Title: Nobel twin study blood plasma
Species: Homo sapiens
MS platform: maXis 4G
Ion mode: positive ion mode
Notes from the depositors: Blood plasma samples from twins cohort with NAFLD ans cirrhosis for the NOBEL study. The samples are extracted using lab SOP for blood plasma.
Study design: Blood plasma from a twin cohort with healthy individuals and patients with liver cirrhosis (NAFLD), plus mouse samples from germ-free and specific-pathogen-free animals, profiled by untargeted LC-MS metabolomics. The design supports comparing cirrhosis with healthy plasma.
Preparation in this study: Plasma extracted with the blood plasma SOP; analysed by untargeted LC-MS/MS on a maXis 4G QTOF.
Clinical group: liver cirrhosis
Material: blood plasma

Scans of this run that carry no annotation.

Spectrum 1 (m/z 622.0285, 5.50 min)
strong (>30%): 622.0286
medium (5-30%): 227.9296 227.9619 244.9197 285.2202 540.0101
weak (<5%): 95.0830 102.0682 104.1039 173.0922 184.0665 204.1971 243.9418 245.9329 250.9032 253.1934 287.9526 333.9456 336.9575 353.9524 393.9737 413.9692 452.0817 466.1855 530.9399 542.9710 558.0145 620.2872

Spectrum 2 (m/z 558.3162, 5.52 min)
strong (>30%): 104.1070 499.2454 558.3185
medium (5-30%): 146.9818 184.0734 375.2502 500.2411 501.2494 542.3252 555.3080 555.8144 556.3081
weak (<5%): 79.0540 105.1112 107.0870 124.9989 163.1467 261.2230 335.2592 376.2553 437.2005 481.2312 526.2504

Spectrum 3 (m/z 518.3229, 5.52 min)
strong (>30%): 104.1052 184.0721 518.3278
medium (5-30%): 86.0936 124.9934 140.0715 165.9936 185.0753 199.0194 214.8495 221.1097 245.8997 250.0160 306.8734 313.0084 317.2455 327.2567 327.3053 331.1604 347.2264 399.2385 413.2764 443.2307 479.3120 484.3275 498.2302 508.0081 508.5057

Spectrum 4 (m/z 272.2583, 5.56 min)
strong (>30%): 254.2484 272.2597
medium (5-30%): 95.0865 161.1351 186.0186 255.2532
weak (<5%): 97.0998 119.0861 135.0108 147.0777 148.9585 150.0073 154.9312 184.1702 214.0879 219.0714 232.1819 233.0392 233.1299 235.1129 235.1743 239.1760

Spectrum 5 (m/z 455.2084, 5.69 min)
strong (>30%): 207.0907 300.1461
medium (5-30%): 178.0778 179.0853 180.0788 190.0647 206.0829 208.0939 235.0990 271.1327 285.1354 301.1497 306.1719 328.1537 346.1483 418.2272 430.2092
weak (<5%): 192.0674 205.0777 291.1488 341.2790 349.1216 352.1768 416.3153 419.2256 455.2036

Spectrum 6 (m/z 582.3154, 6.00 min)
strong (>30%): 104.1059 184.0718 399.2547 523.2408 525.2639 568.3443 582.3193
medium (5-30%): 103.0672 125.0037 146.0970 167.0669 185.0772 196.9654 214.8724 228.0896 236.2006 299.1398 319.0902 400.2628 401.2685 417.1367 508.2235 509.1137 524.2406 550.3300 559.0105 566.3439 579.3038

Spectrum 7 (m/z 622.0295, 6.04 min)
strong (>30%): 622.0281
medium (5-30%): 391.9734 393.9598 539.9999
weak (<5%): 86.0814 127.9903 164.9578 194.9695 227.9250 227.9852 229.9190 245.9333 248.9215 253.1819 267.9445 274.9313 289.9472 290.9090 331.9453 351.9615 353.9616 420.1653 449.2587 457.9769 475.9942 477.9930 548.0300 558.0201

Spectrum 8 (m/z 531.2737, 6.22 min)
strong (>30%): 119.0856
medium (5-30%): 120.0892 133.0649 263.1270 531.2745
weak (<5%): 118.0847 135.0798 437.1866

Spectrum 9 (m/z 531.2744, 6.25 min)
strong (>30%): 119.0843 120.0886 338.1713
medium (5-30%): 116.0725 135.0809 200.1148 205.1947 240.0963 240.1252 249.1679 253.9810 268.2185 283.0185 337.1601 355.0313 359.1587 371.2740 390.8229 415.1580 437.1942 442.4776 466.9320 469.1829 474.2414 492.3199 493.2386 501.1729 508.5237

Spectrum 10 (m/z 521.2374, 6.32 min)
strong (>30%): 299.2002 327.1963 345.2067
medium (5-30%): 165.0885 184.0734 193.1191 229.1195 231.1330 233.1608 257.1456 285.1549 300.2090 328.1979 346.2117 423.2079 498.4940
weak (<5%): 125.0007 256.1476 287.1533 316.8957 345.3209 433.9449 483.2673 503.2163 503.2326 506.2372 516.4921 521.2438

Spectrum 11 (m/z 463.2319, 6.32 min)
strong (>30%): 184.0712 191.1060 217.1195 287.1996 461.2841
medium (5-30%): 93.0705 95.0863 154.1103 165.0936 184.0337 191.1315 192.1130 201.1322 205.1309 211.1498 227.1610 241.1931 251.1823 254.0341 257.1140 269.1927 288.2003 292.1952 349.1891 367.1369 415.1886 426.3380 444.3256

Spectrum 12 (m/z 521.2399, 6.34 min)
strong (>30%): 345.2062
medium (5-30%): 113.0255 136.0516 143.0874 184.0770 207.1408 244.1396 271.1273 282.1850 299.2020 327.1963 337.2066 346.2094 404.9801 447.2482 465.2708 468.2581 476.7484 483.2563 483.2851 497.2721 499.4845 502.3087 503.3216 507.4756 507.5424 508.0057 518.4487

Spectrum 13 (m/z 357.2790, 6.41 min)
strong (>30%): 201.1605 357.2803
medium (5-30%): 83.0870 95.0825 123.0772 127.0705 133.1028 135.1156 147.1160 151.1482 152.1684 161.1270 163.1474 178.1635 196.1419 203.1800 211.1456 235.1687 257.2201 268.8533 276.1945 304.9908 320.2024 321.2231 328.8422 338.2133 339.2611 341.2386

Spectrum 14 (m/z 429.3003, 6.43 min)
strong (>30%): 429.3018
medium (5-30%): 106.0712 119.0869 120.0891 124.0808 133.0618 133.0918 145.0833 147.1067 173.0878 192.8845 203.0946 209.0835 215.1788 218.1954 242.0390 243.0929 266.9293 267.1488 298.0483 321.2054 330.1660 335.2178 343.2799 379.1510 400.2345 416.2149 418.7146

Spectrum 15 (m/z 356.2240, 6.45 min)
strong (>30%): 320.2021 338.2145
medium (5-30%): 101.9591 133.0643 134.0689 166.0297 169.1054 171.0296 172.1385 181.1288 184.0675 194.0594 202.9195 211.1338 260.9995 279.0488 299.1282 305.1172 318.1178 321.1561 321.2014 322.2094 325.6663 326.9019 334.8440 339.2171 340.2187 353.9603

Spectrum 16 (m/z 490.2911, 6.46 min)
strong (>30%): 104.1061 431.2148 490.2921
medium (5-30%): 86.0974 105.1088 146.9827 184.0734 285.2416 387.1841 432.2173 487.2851 487.7844
weak (<5%): 77.0537 169.1121 177.1634 178.0525 185.0697 212.9520 220.9191 227.1816 272.9460 274.1770 276.9854 319.9990 417.2451 431.3185 431.7266 488.2918

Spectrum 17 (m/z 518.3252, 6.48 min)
strong (>30%): 184.0729 518.3279
medium (5-30%): 86.0967 124.9974 244.0125 287.0239 358.1754 446.9633 499.5088 507.5063 515.3009
weak (<5%): 105.1088 111.0813 116.0687 183.7750 256.9996 263.0745 282.0112 297.1388 313.1727 323.1594 354.8911 425.2812 445.2196 479.2202 498.4894 500.3198 512.7915

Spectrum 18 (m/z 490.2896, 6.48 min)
strong (>30%): 104.1043 431.2192 490.2929
medium (5-30%): 143.0869 151.1481 175.1196 184.0711 246.9608 256.9415 279.1208 283.0904 285.2468 295.1832 301.0716 311.1520 314.0821 316.2310 327.1535 331.9743 348.9677 356.9175 358.8242 369.0290 370.2186 382.9171 446.2037 451.5477 488.0154

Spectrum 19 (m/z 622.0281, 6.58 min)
strong (>30%): 622.0306
medium (5-30%): 331.9491
weak (<5%): 191.1308 198.1331 210.9164 228.9081 247.9279 248.9783 251.1848 271.1844 274.9274 287.9504 309.9657 349.9719 413.9832 415.9796 440.0678 445.2790 457.1767 459.1536 476.0064 539.8587 540.0264 543.4697 558.0167 603.4795 615.5389 620.4438

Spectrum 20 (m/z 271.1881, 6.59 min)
strong (>30%): 271.1884
medium (5-30%): 82.0715 84.9582 210.9726 212.1026 229.1125 252.0555 265.1341 266.1367
weak (<5%): 170.8994 204.0175

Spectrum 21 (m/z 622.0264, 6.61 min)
strong (>30%): 622.0298
medium (5-30%): 229.9190 540.0061
weak (<5%): 134.0889 145.0168 151.0846 154.9495 183.1291 197.0845 227.9429 228.9139 248.9187 252.9285 258.0020 263.9400 274.9209 287.0252 310.9501 311.9427 323.2095 329.9604 352.9513 391.9699 475.9981 477.9906 565.3025 597.3264 619.3740

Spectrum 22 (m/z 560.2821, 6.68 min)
strong (>30%): 223.0185 560.2864
medium (5-30%): 89.0572 113.0799 126.0552 131.9900 145.0199 149.9139 153.9969 162.0249 179.0007 184.0696 189.1167 210.0347 217.0453 235.2081 247.0885 298.0462 333.2643 363.3448 396.7520 485.2646 499.0793 513.2745 515.1204 527.0089 538.1115 540.5101

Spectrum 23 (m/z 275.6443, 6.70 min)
strong (>30%): 81.0477 81.0712 83.0843 100.9883 112.9907 124.9982 127.0023 136.9334 139.9906 146.1437 159.9747 176.9729 184.0700 186.9749 188.9185 192.9398 207.1348 214.9354 223.0773 227.0782 228.9817 229.1113 231.1834 237.9922 240.0907 256.0099 266.1144 270.0583

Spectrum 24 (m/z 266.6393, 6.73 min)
strong (>30%): 104.1055 109.1010 112.9896 118.9199 126.0027 131.0016 136.9305 149.0118 162.9469 184.0737 210.9726 212.0479
medium (5-30%): 107.0861 110.0739 111.0450 120.0184 128.9817 133.0634 139.0315 139.1470 165.1606 190.0535 196.9534 198.9633 225.1631 240.0969 241.1051 244.0318

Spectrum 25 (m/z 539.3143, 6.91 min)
strong (>30%): 184.0734
medium (5-30%): 86.0950 124.9986 146.9813 177.9994 337.2730 483.2464 539.3119
weak (<5%): 308.2564

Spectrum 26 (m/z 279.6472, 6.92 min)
strong (>30%): 184.0713 240.0990
medium (5-30%): 87.0941 104.1050 107.0854 112.9895 114.9709 124.1184 125.0002 135.1135 144.0490 150.0298 154.9411 162.9421 166.0595 172.9429 176.0536 180.9580 197.1517 210.0824 217.8600 219.2162 227.1075 235.1639 262.1442 271.0767 272.1152 276.1254

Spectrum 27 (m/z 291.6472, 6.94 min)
strong (>30%): 184.0716 240.1000 249.1853
medium (5-30%): 86.0960 90.9185 97.9663 104.1037 112.9903 124.9997 131.0011 162.9446 165.0263 180.9562 181.0260 213.1666 233.1539 250.1877 255.1297
weak (<5%): 199.0276 205.1324 210.9679 219.7552 228.9812 234.1613 248.1966 252.1034 273.0152 283.1572

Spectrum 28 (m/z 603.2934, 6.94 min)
strong (>30%): 155.0092 184.0741 203.1769 269.2294 287.2373 361.2765
medium (5-30%): 109.1023 117.0673 119.0855 124.9982 133.1020 145.1055 147.1223 151.1103 165.0917 189.1659 205.1594 270.2323 283.1414 299.0517 317.0614 441.2248 451.1437 479.1799 497.1907 542.3152 544.3431 545.3416

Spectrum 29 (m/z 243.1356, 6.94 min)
strong (>30%): 243.1347
medium (5-30%): 84.0806 93.0701 141.9346 151.1476 178.9976 202.9888 203.0273 217.1582 219.0412 232.0109
weak (<5%): 101.0568

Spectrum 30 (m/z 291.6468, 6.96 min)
strong (>30%): 86.0978 99.0794 109.0989 124.9996 136.9320 139.0229 166.0627 185.0759 193.0173 212.2200 213.1854 217.1206 228.1125 240.1050 249.1828 249.2083 263.1804 279.0195 286.0577
medium (5-30%): 130.0268 162.9440 175.0415 184.0726 197.0612 233.1523 236.9799 247.0624 274.0580

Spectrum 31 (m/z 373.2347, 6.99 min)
strong (>30%): 373.2366
medium (5-30%): 371.2234
weak (<5%): 83.0853 107.9193 135.0691 141.0705 145.0988 164.0739 183.1714 201.0827 218.8431 221.2313 240.1012 265.1930 268.8438 269.1461 272.8507 279.2281 288.1449 293.1794 301.1642 319.1941 339.8466 343.1926 350.7422 353.8373 357.2185 371.7259

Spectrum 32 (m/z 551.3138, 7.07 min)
strong (>30%): 104.1062 551.3133
medium (5-30%): 86.0970 91.0557 105.1085 125.0005 146.9822 162.9460 163.0142 180.9580 184.0736 240.1013 337.2054 343.1940 455.1914 473.1904 479.1874 497.1893 507.2469 526.3231 542.3194 544.3410 548.3444
weak (<5%): 186.0764 192.9550 319.1982 498.1973 502.2531

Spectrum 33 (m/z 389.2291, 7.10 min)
strong (>30%): 389.2311
medium (5-30%): 387.2244 387.3322
weak (<5%): 104.1085 118.9665 165.1685 166.0579 167.0299 210.1821 211.0077 213.9825 251.3064 254.9306 261.1758 266.1108 285.1046 289.1348 292.1281 309.1644 323.8297 328.1668 347.2149 349.2729 351.1910 369.2035 373.0131 374.2341 380.7604

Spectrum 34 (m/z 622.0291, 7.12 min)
strong (>30%): 622.0291
medium (5-30%): 290.9256 413.9737 477.9932 540.0026
weak (<5%): 104.1083 223.9322 225.9315 240.1033 243.9439 244.9215 245.9393 247.9325 247.9922 269.9370 270.9229 274.9349 285.9530 311.9424 329.9574 331.9559 349.9627 351.9569 361.2722 363.2890 393.9720 398.7329 476.0083

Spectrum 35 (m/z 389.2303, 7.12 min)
strong (>30%): 389.2313
medium (5-30%): 85.0268 86.0961 97.0246 97.0968 104.1063 127.1112 145.0505 154.9420 162.9392 167.0350 182.1081 184.0740 202.1136 216.9753 219.1658 226.0434 248.0978 280.1501 283.2613 283.8839 305.1260 341.1305 345.2154 356.1158 381.7514 386.1409 387.3253

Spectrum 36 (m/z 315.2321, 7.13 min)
strong (>30%): 117.0676 119.0830 145.1030 173.0936 185.0933 240.0985 241.1929 295.1985 313.2082 315.2339
medium (5-30%): 83.0838 95.0881 129.0698 155.0850 171.0834 171.1222 181.1034 195.1107 234.0301 241.1712 242.1062 251.1972 255.2147 265.1964 283.2155 283.9845 285.2160 286.1555

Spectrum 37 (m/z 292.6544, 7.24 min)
strong (>30%): 125.0002 181.0234 184.0736 240.1011
medium (5-30%): 86.0965 95.0827 104.1090 105.0684 118.9185 121.0194 122.0445 124.1205 130.0281 130.9982 139.0334 147.0325 154.9419 162.9473 180.9560 195.9369 198.9679 223.0325 240.1334 241.0980 247.0992 249.1958 266.2239 277.2155

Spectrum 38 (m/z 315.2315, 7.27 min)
strong (>30%): 315.2327
medium (5-30%): 81.0686 86.0972 115.0796 131.0066 142.0735 154.0753 172.1180 184.0749 185.0349 199.1107 201.1655 213.9215 239.1873 241.2024 254.1335 277.2147 283.2047 287.8118 293.1841 304.1976 313.2336
weak (<5%): 97.0686 115.0553 149.1338 167.0843 194.1912 313.1442

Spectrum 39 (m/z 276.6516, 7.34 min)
strong (>30%): 81.0680 85.0993 87.0997 104.1034 108.8452 112.9903 118.9199 130.9981 135.1170 149.0332 149.1335 151.1506 161.1003 162.9494 163.1133 163.1478 180.9555 181.0256 191.1460 198.9623 201.1295 203.0823 210.9732 221.1178 222.9431 237.9876 240.1054 273.0086

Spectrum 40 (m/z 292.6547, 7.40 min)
strong (>30%): 86.0954 95.0845 104.1086 109.0970 124.9991 132.0034 162.9437 180.9565 182.9958 184.0745 198.9698 240.1039 262.1469
medium (5-30%): 87.1039 93.0735 118.9179 126.0021 131.0871 149.0235 154.9406 187.0406 211.0269 241.0642 244.0258 254.0003 254.9910 255.9987 284.1507

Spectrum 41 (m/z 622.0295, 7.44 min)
strong (>30%): 622.0316
medium (5-30%): 104.1067 162.9575 184.0702 228.9141 265.0118 283.0177 339.2833 357.0500 373.9671 441.2362 477.9888 540.0065 576.2755
weak (<5%): 119.9775 229.9209 243.9359 250.9156 285.9613 289.9446 310.3127 340.2874 345.2098 509.2614 542.3166 558.0107 567.3148 601.3593

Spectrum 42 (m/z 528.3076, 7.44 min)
strong (>30%): 184.0736 387.2906 510.2947 528.3112
medium (5-30%): 90.0604 95.0907 97.0993 104.1069 105.0663 140.0718 142.0147 148.0854 174.9432 185.0764 186.0721 203.1840 239.1269 252.1109 270.9938 341.2303 349.2297 356.2899 388.2900 389.2869 465.1618 511.3034 519.5262 526.3360

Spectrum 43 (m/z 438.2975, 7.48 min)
strong (>30%): 266.2851 438.2999
medium (5-30%): 267.2844 284.2951 285.3011 364.2663 420.2880
weak (<5%): 93.0715 98.9820 155.0111 193.1228 198.0878 266.2338 275.1974 338.2650 343.2858 367.8562 392.2713 395.2526 397.2742

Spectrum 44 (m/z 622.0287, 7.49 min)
strong (>30%): 622.0266
medium (5-30%): 121.1014 146.0017 184.0750 210.9187 227.9256 247.9317 265.0043 289.2516 289.9483 317.0488 329.9602 331.9505 351.9697 363.2874 393.9694 441.2405 540.0114 609.7870
weak (<5%): 89.0535 151.0742 188.0865 229.9214 248.9172 248.9378 413.9825 533.2535 541.0141

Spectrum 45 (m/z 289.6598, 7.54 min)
strong (>30%): 86.0977 112.9894 167.0381 184.0750 240.1016 256.0032 272.9893 274.0084 281.1636
medium (5-30%): 104.1091 118.9162 155.0138 162.9444 166.0640 180.9100 181.0255 185.0337 196.9300 214.9397 237.9876 251.9660 252.9495 259.0301 260.1287 265.1678 267.1550 273.3148 277.1497

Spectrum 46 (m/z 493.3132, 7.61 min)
strong (>30%): 184.0731 493.3146
medium (5-30%): 104.1054
weak (<5%): 86.0933 124.9987 142.0661 171.0614 259.1180 313.2755 381.1754 421.2350

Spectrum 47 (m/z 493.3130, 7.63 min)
strong (>30%): 184.0727 493.3133
medium (5-30%): 104.1075
weak (<5%): 125.0041 140.0652 147.1151 155.0112 165.0110 185.0710 193.0942 199.0332 250.1770 258.1059 297.9039 313.2712 335.1540 335.2596 349.2619 415.4862 417.1788 419.2501 433.2485 434.1957 449.7494 469.7130 473.1931 478.3291 491.1090

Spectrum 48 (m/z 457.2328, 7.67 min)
strong (>30%): 457.2338
medium (5-30%): 98.9835 107.0845 119.0875 131.0844 135.1181 149.0988 171.1199 189.1641 195.0039 203.1834 269.2258 287.2361 288.2428 294.2546 337.2715 361.2737
weak (<5%): 81.0688 93.0678 105.0686 155.0145 163.1111 173.0230 199.1542 215.1750 270.2385 359.2644 441.2213

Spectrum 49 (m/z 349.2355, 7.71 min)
strong (>30%): 349.2352
medium (5-30%): 94.0640 104.1075 143.0866 183.0843 185.0924 188.0251 190.1663 198.7960 202.1257 242.9369 263.1459 264.2710 281.0985 291.9883 306.1662 309.0364 319.0746 329.2497 330.1921 333.2433 345.3527 347.2234 347.2642
weak (<5%): 84.0836 172.9665 303.1898 331.2804

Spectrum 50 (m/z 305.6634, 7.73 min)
strong (>30%): 86.0955 104.1066 109.1007 124.9992 133.1034 136.9310 147.1154 148.1146 154.9406 162.9476 165.1661 179.1494 184.0746 192.9570 193.0727 209.0657 218.8722 220.8770 231.0274 240.1062 254.9935 258.1891 264.9958 267.1196 281.1476 289.7719 295.0300 302.9807

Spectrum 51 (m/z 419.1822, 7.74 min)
strong (>30%): 419.1828
medium (5-30%): 81.0692 95.0839 100.9894 107.0503 135.8578 145.0446 154.0349 154.9376 165.9538 169.9991 184.0721 209.0800 243.0271 259.1034 263.2346 269.1704 285.1085 290.1624 306.1574 317.1798 322.1923 323.0277 361.3185 367.1925 384.7443 396.2637 417.2645
